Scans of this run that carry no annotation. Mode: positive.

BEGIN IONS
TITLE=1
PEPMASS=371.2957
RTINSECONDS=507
129.053 100
147.066 50
130.056 31
111.043 24
101.057 16
241.179 12
369.429 12
368.424 8
259.188 7
259.228 6
113.129 6
260.194 6
356.071 6
291.269 5
337.272 5
368.380 5
369.254 5
268.258 5
369.305 5
END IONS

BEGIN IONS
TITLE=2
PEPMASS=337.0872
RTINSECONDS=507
335.186 100
319.281 40
259.039 32
323.186 32
129.093 31
132.996 31
154.165 26
315.039 26
321.305 24
END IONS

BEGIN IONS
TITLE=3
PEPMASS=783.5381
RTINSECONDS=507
393.296 100
413.264 36
394.299 19
414.268 10
END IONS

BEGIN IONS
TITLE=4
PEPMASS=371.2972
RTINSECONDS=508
129.053 100
147.063 29
368.419 18
101.058 17
369.428 12
111.042 11
241.177 8
369.296 7
148.072 6
130.062 6
131.056 6
149.124 6
162.979 6
263.238 6
369.353 5
231.119 5
242.181 5
357.295 5
END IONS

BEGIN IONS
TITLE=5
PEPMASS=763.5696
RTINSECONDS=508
393.295 100
394.300 20
371.314 10
395.304 7
END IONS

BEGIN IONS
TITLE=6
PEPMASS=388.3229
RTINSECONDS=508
149.022 100
129.053 24
167.032 17
147.063 7
259.189 6
121.027 6
111.043 5
241.177 4
END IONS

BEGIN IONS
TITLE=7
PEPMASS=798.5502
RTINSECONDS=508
413.264 100
149.022 74
391.283 72
392.285 19
279.158 13
167.032 9
150.025 7
261.148 7
END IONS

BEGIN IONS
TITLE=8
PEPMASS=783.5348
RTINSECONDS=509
393.295 100
391.279 99
413.263 99
414.266 45
377.317 42
394.299 35
392.284 26
149.022 23
223.146 14
780.597 11
141.163 11
167.030 11
781.586 10
251.044 10
279.159 10
378.323 10
701.421 9
431.270 8
121.104 7
233.194 7
415.270 7
337.103 7
314.728 7
692.420 6
395.302 6
427.393 6
482.103 6
305.204 6
365.131 6
608.456 6
267.237 6
393.478 6
414.366 6
473.329 6
781.502 6
137.092 6
END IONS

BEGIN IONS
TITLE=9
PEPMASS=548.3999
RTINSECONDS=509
539.911 100
540.412 73
542.395 36
115.111 34
173.150 27
243.174 23
117.088 22
231.191 18
542.896 18
174.158 15
269.715 15
540.911 15
541.412 14
270.219 13
298.740 12
214.154 10
327.762 10
295.223 10
463.361 8
233.171 8
177.089 8
272.193 8
543.394 7
423.338 7
336.775 7
545.389 7
319.749 6
END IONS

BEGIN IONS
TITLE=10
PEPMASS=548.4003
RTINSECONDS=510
539.912 100
540.413 62
115.111 25
173.152 23
542.386 22
269.719 16
542.892 14
541.420 13
540.914 12
298.740 10
231.195 9
174.156 9
117.087 8
327.758 8
233.171 8
295.230 7
405.321 6
540.461 6
357.281 6
108.086 6
214.150 5
543.390 5
175.131 5
270.215 5
413.260 5
270.725 5
243.175 5
347.280 5
535.361 4
118.090 4
289.229 4
356.777 4
387.291 4
423.327 4
END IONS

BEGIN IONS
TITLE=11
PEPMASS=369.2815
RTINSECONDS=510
127.037 100
145.047 74
99.042 33
367.141 13
367.018 11
257.160 11
111.047 10
127.146 10
367.190 10
101.023 9
128.038 9
146.054 9
195.204 8
156.887 8
235.092 8
287.278 8
329.283 8
366.136 8
284.756 8
352.299 8
109.095 7
281.271 7
367.328 7
326.347 5
END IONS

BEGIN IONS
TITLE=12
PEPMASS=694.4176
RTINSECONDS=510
177.090 100
377.192 75
355.281 47
677.416 30
105.032 25
378.198 21
356.283 18
555.389 18
556.395 14
678.421 12
111.042 11
101.059 11
261.107 10
413.256 10
178.092 10
357.285 9
379.197 9
391.279 8
399.298 8
484.327 8
301.226 7
321.142 7
377.312 7
407.386 7
691.470 7
391.225 7
100.088 7
139.073 7
247.112 7
525.253 7
129.052 6
208.090 6
211.133 6
247.250 6
473.251 6
691.588 6
END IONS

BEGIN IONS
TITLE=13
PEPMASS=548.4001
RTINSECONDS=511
539.910 100
540.412 72
173.152 36
542.387 24
540.914 23
269.717 18
542.887 15
115.109 13
327.758 11
231.194 9
299.239 9
541.412 9
233.174 8
298.741 8
117.089 8
214.154 8
175.130 7
243.173 6
270.220 6
541.918 5
543.390 5
289.240 5
371.237 5
272.192 5
356.783 5
533.452 5
546.778 5
295.230 5
347.276 5
405.325 5
END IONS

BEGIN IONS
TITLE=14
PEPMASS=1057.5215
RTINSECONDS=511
177.090 100
1053.622 82
545.232 73
599.283 72
377.196 70
746.338 69
313.233 61
255.156 56
735.430 49
105.032 48
947.449 44
745.340 42
946.465 41
945.441 39
423.199 36
681.382 36
800.386 36
111.042 34
535.327 31
201.110 31
546.239 31
481.271 30
935.530 29
623.316 29
369.154 28
401.217 27
202.110 27
881.494 27
129.053 26
1052.602 25
682.387 23
173.151 22
1055.634 21
102.063 19
178.088 19
1054.620 19
END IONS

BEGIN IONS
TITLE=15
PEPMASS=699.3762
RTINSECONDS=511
377.188 100
105.031 93
355.282 92
356.292 86
261.109 70
163.074 68
312.320 68
177.089 54
338.104 54
246.082 47
612.818 47
183.100 46
309.270 44
407.803 42
545.231 42
124.042 41
133.099 41
307.139 41
425.254 41
451.374 41
125.074 39
285.280 39
365.131 39
371.262 39
683.393 39
195.193 37
399.301 37
454.268 37
476.757 37
585.845 37
171.116 36
179.093 36
185.102 36
203.067 36
311.217 36
326.198 36
END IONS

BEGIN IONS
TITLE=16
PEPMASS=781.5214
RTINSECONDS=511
391.277 100
413.266 82
377.315 28
414.266 28
392.284 26
393.295 19
149.022 17
395.309 13
394.299 11
365.130 10
223.145 10
778.484 9
337.102 9
700.406 8
109.068 8
699.396 8
211.971 8
779.469 8
139.108 7
255.229 7
748.550 7
137.090 7
235.162 7
237.167 7
390.347 7
464.258 7
483.216 7
163.073 7
416.278 7
572.368 7
105.038 6
184.081 6
185.134 6
458.256 6
159.139 6
233.171 6
END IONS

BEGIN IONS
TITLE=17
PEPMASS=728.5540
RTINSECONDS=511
337.103 100
338.105 23
END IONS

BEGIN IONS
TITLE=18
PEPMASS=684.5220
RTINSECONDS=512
667.530 100
355.284 44
369.258 41
337.271 39
631.493 35
668.533 34
351.250 32
277.213 29
295.226 28
296.224 27
313.161 22
649.503 21
415.247 20
669.535 20
416.262 19
133.086 18
273.165 18
141.130 17
121.096 16
366.133 15
239.162 15
547.402 15
341.341 15
139.113 14
221.130 14
253.285 13
291.217 13
356.279 13
177.112 12
682.414 12
229.138 12
265.162 12
365.131 12
386.309 12
519.391 12
521.383 12
END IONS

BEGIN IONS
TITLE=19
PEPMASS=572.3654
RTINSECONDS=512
185.112 100
163.130 67
202.116 51
149.019 43
159.114 43
266.137 41
271.114 38
413.257 37
267.137 36
180.156 33
570.424 33
186.128 30
150.077 29
562.908 29
185.156 28
249.133 28
156.108 27
225.092 27
105.069 26
111.077 26
125.114 24
164.136 24
173.083 24
175.129 24
254.106 23
337.110 23
191.098 22
205.087 22
268.150 22
557.361 22
569.380 22
97.103 21
146.085 21
187.049 21
204.131 21
221.113 21
END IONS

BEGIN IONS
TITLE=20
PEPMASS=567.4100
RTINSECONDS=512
266.137 100
378.261 52
248.125 51
202.119 19
267.140 16
249.130 11
379.262 9
147.115 9
175.112 9
105.069 7
107.047 7
157.099 7
119.048 6
203.119 5
220.131 5
268.146 5
133.064 5
149.023 5
185.092 5
160.076 4
174.126 4
490.388 4
203.101 4
END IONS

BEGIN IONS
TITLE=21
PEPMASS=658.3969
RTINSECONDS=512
625.500 100
607.492 97
267.154 91
228.136 55
369.259 48
246.147 47
313.269 46
626.497 45
314.280 41
589.472 38
259.157 36
351.250 30
608.483 30
387.277 29
590.482 29
93.071 28
201.125 28
227.122 27
248.140 27
178.099 26
559.418 26
591.474 26
377.123 25
230.149 24
265.102 24
301.723 24
310.229 24
573.392 24
116.113 23
145.065 23
159.081 23
247.153 23
249.138 23
267.119 23
268.153 23
269.725 23
END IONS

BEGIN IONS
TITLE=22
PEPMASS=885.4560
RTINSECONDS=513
572.387 100
177.089 86
745.339 66
599.280 55
509.310 53
545.232 53
573.391 50
882.552 48
341.264 44
563.351 40
413.260 38
111.042 38
763.454 30
493.357 28
178.093 25
105.032 23
746.351 23
883.553 23
139.035 22
377.198 21
764.454 19
399.176 18
494.345 18
497.354 18
400.242 18
369.149 17
499.325 17
600.284 17
564.372 16
124.046 16
546.241 16
221.116 14
345.126 14
211.127 14
423.194 14
460.265 14
END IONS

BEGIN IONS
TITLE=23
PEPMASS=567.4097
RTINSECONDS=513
266.137 100
378.262 49
248.125 36
267.139 27
202.121 15
379.263 13
175.108 10
249.128 10
490.385 9
230.113 8
157.100 7
550.397 6
176.115 6
147.115 6
220.129 5
119.047 5
221.120 5
146.095 4
131.086 4
192.134 4
END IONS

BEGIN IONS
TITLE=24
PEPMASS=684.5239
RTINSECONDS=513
355.283 100
631.489 59
295.228 46
668.528 41
632.492 39
667.524 39
369.260 35
351.250 34
277.214 31
682.520 30
175.009 28
278.220 27
121.097 25
365.133 25
295.152 23
520.402 22
95.090 21
267.157 21
165.125 21
337.269 21
259.204 20
263.232 20
241.141 19
352.254 19
93.074 18
648.469 18
493.398 17
123.079 16
337.128 16
547.449 16
113.093 15
173.109 15
227.137 15
241.199 15
259.147 15
370.261 15
END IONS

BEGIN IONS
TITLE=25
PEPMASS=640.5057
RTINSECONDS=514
623.510 100
624.516 36
371.226 18
177.107 15
133.085 12
385.366 12
638.421 10
283.172 10
341.336 10
337.098 10
327.198 9
413.270 9
625.506 8
183.116 8
153.090 8
228.124 7
185.113 7
359.760 7
503.195 7
160.116 7
272.196 7
285.216 7
637.541 7
141.165 7
173.114 7
232.181 6
118.045 6
145.123 6
281.139 6
366.146 6
383.170 6
447.316 6
181.091 6
195.129 6
212.119 6
233.074 6
END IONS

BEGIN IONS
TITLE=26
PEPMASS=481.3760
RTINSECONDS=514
222.110 100
240.120 33
223.113 24
148.111 13
352.248 9
334.237 7
121.099 6
241.127 6
464.373 6
111.042 5
194.118 5
139.108 5
176.101 4
242.129 4
122.100 4
239.147 4
166.121 4
END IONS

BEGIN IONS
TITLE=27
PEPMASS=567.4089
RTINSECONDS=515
266.137 100
378.260 32
202.119 27
248.127 24
267.139 22
490.391 15
175.106 14
567.416 14
249.130 11
379.268 10
551.439 9
119.047 9
197.125 9
163.128 8
230.115 8
360.254 8
310.166 7
221.109 6
281.144 6
284.146 6
133.100 6
177.089 6
391.284 6
491.406 6
228.130 6
329.301 6
421.312 6
92.053 5
147.115 5
187.106 5
221.132 5
227.197 5
430.246 5
142.072 5
357.279 5
107.049 5
END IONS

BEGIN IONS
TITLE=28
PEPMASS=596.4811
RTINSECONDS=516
579.480 100
580.484 35
133.085 34
581.486 17
327.196 15
177.110 10
385.365 10
341.338 10
177.093 9
255.229 9
221.137 9
265.159 6
283.178 6
141.108 6
535.459 6
337.103 5
377.188 5
386.385 5
594.398 5
107.968 4
240.935 4
223.140 4
491.422 4
END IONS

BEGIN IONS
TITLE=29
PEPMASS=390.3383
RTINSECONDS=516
255.229 100
149.021 60
256.233 26
121.027 10
373.333 7
251.045 7
257.241 6
150.026 6
163.129 6
END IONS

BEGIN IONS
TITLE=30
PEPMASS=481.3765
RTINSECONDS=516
222.111 100
240.121 68
194.115 21
241.127 15
334.237 14
479.367 14
223.113 13
107.067 12
352.244 11
435.365 11
481.373 8
335.233 8
323.046 7
341.196 7
185.015 7
408.204 7
465.380 7
121.063 7
133.087 7
167.101 7
467.903 7
96.087 6
236.133 6
466.292 6
212.127 6
330.188 6
121.100 6
176.109 6
185.113 6
175.013 6
191.133 6
242.121 6
109.097 5
134.096 5
148.110 5
213.159 5
END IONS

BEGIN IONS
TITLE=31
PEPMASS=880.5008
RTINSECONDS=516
177.089 100
341.265 54
377.193 42
541.368 27
577.298 26
105.032 20
342.268 15
111.042 13
201.110 13
378.200 10
545.232 10
863.514 10
864.514 9
178.092 9
741.471 9
129.053 8
183.100 8
763.457 8
542.372 7
255.156 7
578.302 7
439.336 6
123.042 6
563.350 5
101.058 5
687.430 5
509.306 4
END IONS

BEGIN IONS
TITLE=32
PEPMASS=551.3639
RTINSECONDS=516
535.453 100
536.456 37
283.172 18
284.179 8
133.083 8
385.362 8
341.340 7
537.463 7
117.091 7
313.296 6
239.145 5
155.176 5
447.399 5
312.299 5
342.339 5
387.362 4
END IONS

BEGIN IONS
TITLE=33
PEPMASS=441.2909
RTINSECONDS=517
175.013 100
439.337 15
193.025 13
176.016 11
301.151 4
441.293 4
END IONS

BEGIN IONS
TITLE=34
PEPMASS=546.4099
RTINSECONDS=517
311.291 100
312.293 25
273.165 23
201.110 11
511.391 10
111.041 10
529.410 9
512.400 7
329.301 6
101.058 6
530.399 5
109.102 4
274.169 4
313.297 4
337.105 4
313.264 4
END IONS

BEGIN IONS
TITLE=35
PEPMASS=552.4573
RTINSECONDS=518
535.455 100
536.458 42
537.456 16
510.395 11
133.083 9
341.337 9
221.132 8
342.335 8
279.098 7
385.367 7
99.046 6
283.174 6
161.116 6
447.400 6
99.115 5
175.126 5
282.269 5
118.846 5
215.109 5
244.130 5
278.209 5
297.253 5
385.091 5
515.042 5
533.409 5
133.108 5
177.103 5
239.093 5
273.161 5
297.178 5
308.917 5
326.051 5
144.114 5
265.168 5
283.259 5
550.482 5
END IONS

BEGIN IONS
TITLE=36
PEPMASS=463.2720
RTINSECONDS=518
447.396 100
337.150 98
448.400 64
323.136 53
195.116 41
341.143 35
176.022 28
297.068 28
107.049 27
177.110 27
262.258 27
342.152 27
189.045 26
241.059 26
337.264 26
421.334 26
177.015 25
241.031 25
324.145 25
151.143 24
197.224 24
220.000 24
447.345 24
151.104 23
175.134 23
177.092 23
317.177 23
387.330 23
194.114 21
240.115 21
243.001 21
297.226 21
403.267 21
461.472 20
341.327 18
445.386 17
END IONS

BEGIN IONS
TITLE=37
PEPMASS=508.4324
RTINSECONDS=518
491.427 100
492.432 37
239.146 20
133.083 11
341.338 8
369.240 7
229.082 7
464.297 6
493.433 6
177.111 6
195.123 5
385.363 5
241.148 5
465.302 4
END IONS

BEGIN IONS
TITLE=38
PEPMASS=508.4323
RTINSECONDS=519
491.427 100
492.430 25
239.145 18
369.236 12
464.290 10
341.332 10
133.085 9
465.298 6
297.312 6
98.980 5
177.110 5
493.426 5
240.152 5
229.081 5
342.341 5
131.107 5
221.138 5
244.106 4
243.095 4
END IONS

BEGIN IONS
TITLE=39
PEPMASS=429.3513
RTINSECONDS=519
427.281 100
121.102 31
411.356 28
157.101 27
233.115 22
394.344 19
193.159 18
261.259 18
107.084 17
109.101 17
110.100 17
119.085 17
189.184 17
247.169 17
267.211 17
331.294 17
106.073 17
117.071 17
105.073 16
162.094 16
163.112 16
195.132 16
415.348 16
95.084 15
109.062 15
134.103 15
288.979 15
293.243 15
414.368 15
131.081 15
133.099 15
175.148 15
321.276 15
426.255 15
125.092 14
135.116 14
END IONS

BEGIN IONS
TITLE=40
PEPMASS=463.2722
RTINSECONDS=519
447.402 100
195.121 30
448.404 23
133.084 9
177.112 8
323.137 7
337.153 6
313.305 6
324.142 5
449.414 5
201.108 5
END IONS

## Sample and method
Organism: Homo sapiens
Instrument: maXis
Material: skin swab
Data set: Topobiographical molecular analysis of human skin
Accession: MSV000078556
